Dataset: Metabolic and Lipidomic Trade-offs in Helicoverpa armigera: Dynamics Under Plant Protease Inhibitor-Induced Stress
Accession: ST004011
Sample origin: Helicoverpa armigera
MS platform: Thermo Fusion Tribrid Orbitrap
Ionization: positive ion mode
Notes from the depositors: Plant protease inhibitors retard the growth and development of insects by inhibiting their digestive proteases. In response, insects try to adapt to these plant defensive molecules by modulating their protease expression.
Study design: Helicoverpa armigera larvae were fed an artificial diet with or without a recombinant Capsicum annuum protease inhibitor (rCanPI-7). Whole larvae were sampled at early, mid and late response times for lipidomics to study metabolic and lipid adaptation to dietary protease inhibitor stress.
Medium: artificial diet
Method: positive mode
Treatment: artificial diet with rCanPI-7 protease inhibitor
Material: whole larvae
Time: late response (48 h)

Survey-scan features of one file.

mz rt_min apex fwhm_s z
893.720 13.77 1.4e7 20 1
816.648 13.77 5.5e6 20 1
884.735 13.77 2.4e6 11 1
914.781 13.80 1.6e8 15 1
888.766 13.80 1.2e8 13 1
941.792 13.80 4.7e6 16 1
795.629 13.86 7.3e6 13 1
812.655 13.89 1.1e8 13 1
876.766 13.89 5.3e6 14 1
817.610 13.89 5.0e6 11 1
800.653 13.89 3.2e6 29 1
839.666 13.89 2.6e6 11 1
902.781 13.92 2.8e6 16 1
869.721 13.92 1.7e6 23 -
838.750 13.92 1.7e6 13 1
764.677 13.98 1.7e6 13 1
921.751 14.01 1.2e7 20 1
816.708 14.01 8.1e6 12 1
943.809 14.01 2.8e6 18 1
842.664 14.01 2.6e6 25 1
895.736 14.04 1.3e7 21 1
890.781 14.07 1.5e8 16 1
916.796 14.07 1.1e8 16 1
864.765 14.07 1.9e7 20 1
790.692 14.07 2.3e6 20 1
860.735 14.07 2.1e6 14 1
868.739 14.10 1.8e7 12 1
942.813 14.10 1.7e6 12 -
894.754 14.13 2.4e7 12 1
842.723 14.13 9.8e6 16 1
878.782 14.13 2.7e6 18 1
778.692 14.15 1.9e6 12 1
899.710 14.15 1.7e6 11 1
830.724 14.18 6.4e6 13 1
882.756 14.21 5.7e6 9 1
904.797 14.21 3.5e6 18 1
804.708 14.21 2.7e6 12 1
892.796 14.24 8.2e7 14 1
856.739 14.24 2.5e7 11 1
897.750 14.24 6.6e6 7 1
923.766 14.24 4.7e6 7 1
766.692 14.24 3.4e6 9 1
818.723 14.27 3.0e7 14 1
792.708 14.27 2.0e7 9 1
866.781 14.27 1.2e7 12 1
849.694 14.27 5.1e6 7 1
844.739 14.30 1.5e8 14 1
918.812 14.30 6.1e7 16 1
862.750 14.30 3.1e6 12 1
875.710 14.30 2.9e6 16 1
870.755 14.33 1.3e8 16 1
945.830 14.33 2.6e6 19 1
599.503 14.33 2.4e6 14 1
901.784 14.33 1.6e6 12 -
896.770 14.36 8.4e8 14 1
896.823 14.39 5.0e6 10 1
901.725 14.42 1.3e7 14 1
923.783 14.42 6.6e6 12 1
896.718 14.42 6.0e6 12 1
880.718 14.42 3.5e6 12 1
944.828 14.42 3.3e6 17 -
906.812 14.42 2.7e6 12 1
224.191 14.42 1.8e6 12 -
806.724 14.45 8.7e6 10 1
896.729 14.45 7.6e6 7 1
897.720 14.45 3.7e6 12 -
780.708 14.45 2.8e6 10 1
896.704 14.45 2.2e6 12 1
858.755 14.48 9.0e7 10 1
884.770 14.48 2.8e7 9 1
863.710 14.48 2.0e6 9 1
700.627 14.51 1.5e8 7 1
832.739 14.51 2.3e7 10 1
683.601 14.51 1.3e7 7 1
705.582 14.51 3.8e6 7 1
703.626 14.51 2.1e6 9 -
727.638 14.51 1.7e6 7 -
846.754 14.53 1.9e8 12 1
820.739 14.53 7.6e7 10 1
794.723 14.53 1.5e7 7 1
921.831 14.53 7.0e6 12 1
851.710 14.53 2.7e6 5 1
946.844 14.53 1.9e6 21 -
849.764 14.56 6.7e6 14 -
898.785 14.59 8.7e8 15 1
872.770 14.59 8.6e8 14 1
904.744 14.59 4.0e6 15 -
599.503 14.59 2.4e6 12 1
218.191 14.59 1.7e6 14 2
898.838 14.62 4.4e6 12 1
872.821 14.62 4.3e6 12 1
898.828 14.62 2.9e6 14 1
898.718 14.62 1.9e6 17 -
224.695 14.62 1.6e6 15 2
872.706 14.62 1.6e6 12 -
873.722 14.65 2.5e6 15 -
924.801 14.68 2.8e6 14 -
947.847 14.68 1.5e6 21 -
903.740 14.70 7.5e6 15 -
877.725 14.70 7.1e6 15 1
808.739 14.70 2.8e6 12 1
860.770 14.73 7.1e7 10 1
886.786 14.73 4.5e7 8 1
834.755 14.73 2.5e7 10 1
925.797 14.73 5.1e6 15 1
912.801 14.76 3.6e6 8 1
796.740 14.79 2.1e6 15 1
822.755 14.82 3.7e7 17 1
874.746 14.85 5.8e6 15 -
722.702 14.85 2.6e6 12 1
874.722 14.85 2.5e6 17 1
874.837 14.87 5.4e6 15 1
900.854 14.87 2.8e6 13 1
874.851 14.87 2.2e6 12 -
218.695 14.87 2.1e6 15 2
874.786 14.90 1.0e9 15 1
900.801 14.90 5.4e8 15 1
848.770 14.90 1.5e8 17 1
926.817 14.90 9.7e6 13 1
601.519 14.90 2.9e6 13 1
575.503 14.90 2.4e6 12 1
862.786 14.99 3.5e7 10 1
836.770 14.99 1.1e7 10 1
879.740 14.99 6.9e6 19 1
905.756 14.99 4.2e6 15 1
928.820 14.99 2.1e6 13 -
888.801 15.01 4.2e7 8 1
914.817 15.01 1.1e7 10 1
876.852 15.07 3.3e6 10 1
876.801 15.10 7.6e8 20 1
850.786 15.10 1.9e8 20 1
577.519 15.10 3.3e6 19 1
603.535 15.10 2.0e6 13 1
902.816 15.13 2.4e8 19 1
824.771 15.13 5.6e6 20 1
750.734 15.13 3.9e6 12 1
928.833 15.21 1.8e7 19 1
890.817 15.30 3.0e7 13 1
916.833 15.30 1.7e7 12 1
864.802 15.30 1.6e7 13 1
881.756 15.30 6.9e6 31 1
876.761 15.30 5.3e6 17 1
907.772 15.30 3.1e6 20 1
855.741 15.30 2.1e6 27 -
878.815 15.44 2.5e8 15 1
904.832 15.44 1.9e8 14 1
930.848 15.44 5.2e7 14 1
883.772 15.44 4.6e6 32 1
853.805 15.44 3.8e6 12 -
909.788 15.44 3.8e6 30 1
956.864 15.47 1.5e7 16 1
778.765 15.47 4.1e6 10 1
892.833 15.52 1.1e7 16 1
918.848 15.61 1.4e7 14 1
944.864 15.61 3.8e6 13 1
970.880 15.61 3.2e6 11 1
906.847 15.68 5.1e7 15 1
911.804 15.68 2.5e6 22 1
932.864 15.71 5.2e7 15 1
958.880 15.71 2.8e7 15 1
984.895 15.74 8.9e6 13 1
806.796 15.77 3.4e6 13 1
963.835 15.77 1.6e6 18 1
937.819 15.80 2.6e6 20 1
920.864 15.83 5.6e6 13 1
946.880 15.86 5.5e6 13 1
972.896 15.86 5.2e6 13 1
1012.927 15.92 2.2e6 16 1
934.880 15.98 2.6e7 13 1
960.896 16.01 2.4e7 13 1
986.911 16.01 1.3e7 13 1
939.835 16.01 2.7e6 18 1
991.866 16.01 1.6e6 17 1
965.851 16.04 3.3e6 18 1
834.828 16.10 3.1e6 15 1
974.911 16.16 3.1e6 13 1
948.896 16.16 2.8e6 13 1
962.911 16.29 1.3e7 13 1
988.927 16.29 5.3e6 15 1
967.866 16.32 2.5e6 15 1
